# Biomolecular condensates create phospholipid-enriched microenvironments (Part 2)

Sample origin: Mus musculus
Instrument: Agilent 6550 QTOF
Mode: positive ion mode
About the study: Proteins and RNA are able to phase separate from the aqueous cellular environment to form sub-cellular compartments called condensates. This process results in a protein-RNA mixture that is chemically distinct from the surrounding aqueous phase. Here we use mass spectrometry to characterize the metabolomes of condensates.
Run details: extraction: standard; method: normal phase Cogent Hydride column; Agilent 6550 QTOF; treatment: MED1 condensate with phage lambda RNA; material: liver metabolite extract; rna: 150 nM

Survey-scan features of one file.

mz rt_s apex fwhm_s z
88.0 554 8.5e4 9 -
205.1 555 5.9e4 11 -
131.1 557 7.8e4 40 -
59.1 557 5.3e4 99 -
118.1 558 2.4e6 9 1
72.1 558 3.8e5 9 1
348.1 558 1.9e5 6 1
231.1 558 7.8e4 9 -
368.1 558 7.7e4 8 -
187.1 559 1.6e5 53 1
359.0 560 4.9e4 8 -
174.1 560 3.8e4 11 -
355.0 561 1.3e5 8 1
357.0 561 7.7e4 8 1
378.1 561 5.5e4 8 -
251.1 562 2.1e5 7 1
470.1 564 1.6e6 10 1
220.1 564 4.7e5 11 1
114.1 564 4.5e5 8 1
321.1 564 1.2e5 18 1
310.1 566 3.0e5 15 1
292.1 566 8.2e4 17 -
641.1 566 4.2e4 17 -
349.0 566 5.6e5 15 1
351.0 566 2.3e5 15 1
697.0 567 6.2e4 14 1
699.0 567 5.0e4 14 1
261.1 568 8.5e4 9 -
306.1 569 5.1e4 9 -
89.1 570 6.3e4 73 -
371.1 572 1.9e5 19 1
224.1 573 4.3e4 97 -
366.1 574 8.2e4 7 -
159.1 574 4.2e4 11 -
120.1 577 1.0e6 6 1
102.1 577 1.4e5 7 -
74.1 577 7.3e4 6 -
385.1 581 2.4e5 20 1
174.1 581 1.6e5 19 -
307.1 582 2.3e7 22 1
261.1 583 7.3e4 20 -
290.3 584 9.6e4 17 -
291.1 585 2.2e5 17 -
365.2 585 5.1e4 8 -
345.1 586 6.3e5 11 1
308.1 587 8.4e6 9 1
329.1 587 1.0e6 13 1
615.2 587 2.4e5 8 1
179.0 587 4.5e4 7 -
322.1 587 4.3e4 6 -
386.1 591 3.8e4 14 -
263.1 592 1.2e5 9 -
210.1 593 3.7e5 8 1
118.1 594 6.3e4 20 -
259.1 594 4.2e4 5 -
315.1 595 2.5e5 8 1
331.1 595 2.5e5 8 1
205.1 595 1.9e5 8 -
132.1 595 1.9e5 15 -
84.0 595 1.1e5 7 -
102.1 595 5.9e4 7 -
293.1 596 8.7e6 8 -
148.1 596 1.9e6 7 1
130.1 596 2.7e5 7 1
295.1 596 1.6e5 9 -
235.1 596 5.4e4 12 -
371.1 597 6.4e4 8 -
306.1 598 4.3e4 9 -
249.1 599 3.7e5 11 1
176.1 599 7.2e4 5 -
106.0 600 3.8e4 6 -
314.1 601 3.5e5 14 -
330.1 601 2.5e5 14 -
203.1 601 7.8e4 11 -
290.3 602 1.4e5 5 1
370.1 602 1.2e5 14 -
292.1 604 2.1e7 14 -
159.1 604 1.0e5 15 -
246.1 604 9.5e4 12 -
188.1 605 2.0e5 12 -
186.1 605 7.4e4 12 -
349.1 606 5.3e5 6 1
350.1 607 8.3e4 9 1
234.1 608 1.5e5 13 -
636.1 608 1.1e5 7 -
118.1 608 5.3e4 13 -
90.1 609 6.0e5 8 1
217.1 609 4.4e5 6 1
44.0 609 2.0e5 8 -
345.0 609 8.0e4 7 -
345.1 609 4.2e4 7 -
637.1 610 1.4e5 7 -
346.0 611 2.3e5 7 1
252.1 611 4.8e4 9 -
638.1 613 1.6e5 8 1
127.1 617 3.2e5 7 -
143.1 618 8.2e4 33 -
247.1 622 1.2e5 72 -
315.1 623 2.5e5 7 1
607.2 624 6.0e5 6 1
899.2 624 7.1e4 6 -
147.1 628 6.7e5 10 1
130.1 628 2.8e5 11 -
84.0 628 3.7e4 7 -
385.1 629 5.0e4 14 -
664.1 632 5.1e5 9 1
332.6 632 9.7e4 8 -
233.1 632 6.6e4 33 -
568.3 634 1.2e5 9 1
162.1 634 6.7e4 11 -
217.1 635 6.0e4 11 -
131.1 635 3.7e4 10 -
307.1 636 4.3e6 14 1
189.1 636 2.6e5 32 1
187.1 636 1.1e5 17 -
118.1 636 4.7e4 13 -
159.1 636 4.6e4 16 -
331.1 637 1.1e5 32 -
222.1 637 4.0e4 11 -
544.3 638 1.6e5 9 1
371.1 638 1.4e5 34 -
235.1 639 2.0e5 14 -
602.3 639 4.5e4 5 -
426.4 639 4.0e4 5 -
524.4 640 3.7e5 9 1
198.1 640 8.2e4 6 -
180.1 640 8.1e4 7 -
522.4 642 1.4e5 8 1
230.1 643 4.9e5 8 1
234.1 643 2.7e5 9 -
520.3 646 1.1e5 9 1
496.3 649 2.2e5 9 1
624.1 651 4.9e4 13 -
916.2 651 4.3e4 13 -
116.1 653 9.7e4 10 -
274.3 656 5.1e4 11 -
296.1 657 8.9e4 68 -
293.1 662 2.4e7 81 1
160.1 662 4.3e5 68 1
623.1 666 3.6e5 8 1
915.2 666 1.8e5 7 1
331.0 667 1.4e5 35 -
857.2 667 8.4e4 5 -
235.1 669 8.1e6 8 1
217.1 669 5.5e4 10 -
185.2 671 6.6e4 9 -
316.2 672 3.8e4 4 -
132.1 673 1.7e6 8 1
348.1 676 8.0e5 9 1
139.1 676 1.1e5 12 -
189.1 677 2.0e5 22 -
141.1 677 5.0e4 7 -
171.1 678 7.2e4 11 -
235.2 679 5.6e5 11 1
104.1 679 3.5e5 9 -
254.2 679 6.9e4 10 -
307.1 680 2.3e6 18 1
233.1 681 5.4e4 20 -
143.1 682 6.9e4 22 -
145.1 682 3.8e4 9 -
173.1 683 4.5e4 19 -
249.1 684 1.1e6 7 1
240.2 685 7.9e4 9 -
187.1 686 5.1e6 7 1
201.0 686 4.4e4 16 -
210.1 687 4.0e5 8 1
125.1 687 4.2e4 10 -
127.1 688 4.3e4 6 -
122.1 689 9.9e5 9 1
125.1 689 1.6e5 9 -
157.1 689 5.9e4 12 -
201.1 689 4.6e4 6 -
226.2 690 3.1e5 8 1
239.2 690 8.5e4 9 -
338.3 690 5.5e4 7 -
199.0 691 8.1e4 9 -
613.2 692 6.7e5 10 1
143.1 693 2.0e5 8 1
69.0 693 7.6e4 11 -
319.0 693 4.7e4 9 -
288.2 694 1.6e5 8 1
138.1 694 1.1e5 9 -
212.2 694 6.0e4 9 -
111.1 696 1.5e5 11 -
260.2 696 4.4e4 6 -
124.1 696 2.4e5 10 -
428.0 698 6.2e4 10 -
508.2 698 3.8e4 6 -
102.1 698 1.9e5 7 -
190.2 698 9.1e4 7 -
216.1 698 7.5e4 8 -
235.2 698 7.5e4 7 -
97.1 699 5.2e4 7 -
177.1 702 6.8e4 10 -
118.1 703 1.6e7 14 1
176.1 703 2.5e6 13 1
315.1 703 4.5e5 10 1
122.1 703 1.1e5 7 -
629.2 703 4.5e4 8 -
351.2 705 1.3e6 82 1
202.2 709 4.9e4 5 -
337.9 711 5.1e4 8 -
59.1 713 2.5e5 125 -
191.1 713 1.2e5 8 -
367.1 715 2.4e5 77 1
115.1 716 3.8e4 9 -
277.1 718 7.9e4 7 -
294.2 719 7.7e4 4 -
205.1 721 5.4e4 7 -
158.1 722 5.3e5 11 1
216.2 722 5.2e4 9 -
144.1 725 1.5e6 10 1
202.2 725 1.4e5 10 1
156.1 725 1.4e5 9 -
260.2 726 7.2e5 9 1
138.1 726 1.6e5 11 -
191.1 734 2.7e5 8 1
143.1 734 6.6e4 15 -
365.2 751 1.1e5 114 -
177.1 754 1.6e6 9 1
246.2 755 2.6e5 14 1
173.1 755 1.1e5 54 1
247.2 758 1.2e5 14 -
205.1 761 1.9e5 9 1
186.1 766 1.3e5 12 -
248.1 773 8.8e4 8 -
232.2 788 2.9e6 10 1
129.1 788 1.0e6 16 1
276.2 789 7.2e4 10 -
489.1 808 7.1e4 9 -
309.1 816 6.7e4 56 -
224.1 820 5.5e5 23 1
306.2 824 1.4e5 9 -
288.1 824 3.7e4 7 -
261.1 826 3.7e5 8 1
262.1 826 9.2e4 9 -
218.1 828 7.1e5 10 1
194.1 830 5.6e4 17 -
276.1 832 1.9e5 9 1
290.2 832 6.7e4 9 -
100.1 836 3.9e4 9 -
118.1 837 5.0e5 15 1
276.2 837 6.1e4 10 -
262.2 846 4.7e4 10 -
248.1 858 7.3e5 10 1
371.1 860 1.5e5 245 1
204.1 870 5.3e6 12 1
141.1 882 2.0e5 16 -
247.1 884 1.2e5 298 -
189.1 889 5.0e5 220 1
131.1 890 6.3e4 101 -
249.1 890 4.1e4 287 -
292.1 896 4.9e5 364 -
162.1 909 7.4e6 12 1
147.1 916 6.9e4 16 -
258.1 920 3.9e6 10 1
336.1 920 4.5e5 11 1
362.1 920 1.0e5 11 -
307.1 989 5.8e6 314 -
308.1 997 6.5e5 319 1
235.1 1013 4.7e5 285 1
132.1 1023 1.2e5 327 -
160.1 1025 3.0e5 328 -
294.1 1038 3.5e6 330 1
296.1 1043 6.1e4 327 -
930.2 1058 4.7e4 59 -
638.1 1064 6.1e4 54 -
346.0 1065 2.7e5 49 -
347.0 1071 4.0e4 42 -
146.1 1095 9.0e4 17 -
147.1 1101 1.2e5 26 -
133.1 1101 1.1e5 23 -
309.1 1114 7.7e4 19 -
367.1 1140 1.8e5 176 1
337.1 1154 8.8e4 59 -
105.0 1156 5.2e4 49 -
64.0 1157 3.7e4 66 -
160.1 1161 5.0e5 20 1
314.1 1167 2.8e5 95 -
329.1 1171 1.4e6 103 1
316.1 1175 9.7e5 130 -
315.1 1179 9.8e6 131 -
184.1 1180 1.5e5 16 -
317.1 1181 1.9e5 124 -
317.1 1244 1.0e5 31 -
293.1 1267 1.2e7 154 -
294.1 1274 1.4e6 169 -
317.1 1275 6.7e4 6 -
295.1 1279 2.4e5 171 -
317.1 1282 6.0e4 20 -
309.1 1288 8.5e4 98 -
307.1 1299 3.8e6 178 -
309.1 1299 8.1e4 9 -
351.2 1321 1.9e6 173 1
59.1 1330 3.0e5 428 -
318.9 1377 4.5e4 236 -
307.1 1382 4.5e6 14 -
513.9 1394 4.0e4 230 -
314.0 1396 2.5e5 185 1
313.0 1406 6.1e4 175 -
328.0 1410 7.2e4 173 -
350.2 1411 6.3e4 167 -
365.2 1413 5.0e5 279 -
366.2 1416 8.9e4 265 -
235.1 1427 3.1e5 119 1
236.0 1436 5.3e4 155 -
294.1 1442 4.8e5 22 -
358.0 1442 4.8e4 215 -
292.1 1445 1.0e6 155 -
307.1 1448 8.1e6 172 -
294.1 1448 5.2e5 6 -
174.1 1451 4.7e4 176 -
308.1 1457 9.4e5 177 1
294.1 1468 8.9e5 20 -
235.1 1484 2.2e5 71 -
132.1 1491 5.3e4 179 -
160.1 1499 1.4e5 187 -
293.1 1511 1.1e7 125 -
295.1 1511 2.1e5 125 -
294.1 1517 1.2e6 103 -
316.1 1536 1.8e5 54 1
317.1 1546 4.6e4 9 -
329.1 1554 4.5e5 194 1
317.1 1554 4.9e4 16 -
314.1 1555 9.0e4 205 -
315.1 1568 2.4e6 75 -
317.1 1568 5.1e4 6 -
316.1 1571 2.6e5 49 1
317.1 1582 4.4e4 8 -
111.1 1587 3.7e4 7 -
171.1 1588 6.9e4 6 1
170.1 1594 2.1e6 10 1
111.1 1594 1.0e5 8 1
198.2 1594 4.7e4 8 1
208.1 1595 2.6e5 4 1
265.2 1595 1.0e5 4 1
184.1 1595 6.7e4 6 1
265.1 1595 6.4e4 6 1
156.0 1595 5.8e4 4 1
147.1 1595 5.7e4 6 -
104.1 1596 2.6e6 4 1
136.9 1596 7.3e5 4 1
332.9 1596 4.4e5 4 1
234.9 1596 4.4e5 4 1
134.1 1596 2.7e5 4 -
39.0 1596 2.2e5 5 -
369.0 1596 1.5e5 12 1
334.9 1596 1.3e5 4 -
528.8 1596 1.3e5 4 -
626.8 1596 1.0e5 4 -
407.0 1596 8.4e4 6 1
156.1 1596 7.8e4 10 1
430.9 1596 7.8e4 4 -
178.1 1596 6.8e4 4 1
530.8 1596 5.7e4 4 -
628.8 1596 5.3e4 4 -
444.9 1596 5.0e4 5 1
102.1 1596 4.9e4 3 -
482.9 1596 3.8e4 5 -
148.1 1597 7.4e4 11 -
115.1 1597 5.3e4 5 -
157.2 1598 1.1e5 5 1
184.1 1599 4.7e4 7 -
176.1 1600 4.3e4 7 1
171.1 1601 7.3e4 6 -
134.1 1602 3.9e4 5 -
117.1 1603 5.2e4 7 -
176.1 1603 4.3e4 8 -
59.1 1604 2.9e5 11 1
365.2 1606 2.4e5 8 1
351.2 1607 4.4e5 15 1
330.1 1608 1.1e5 22 -
661.1 1608 7.0e4 31 1
331.1 1609 1.9e6 35 1
345.1 1609 5.2e5 31 1
645.1 1628 4.1e4 92 -
59.1 1643 5.4e4 12 -
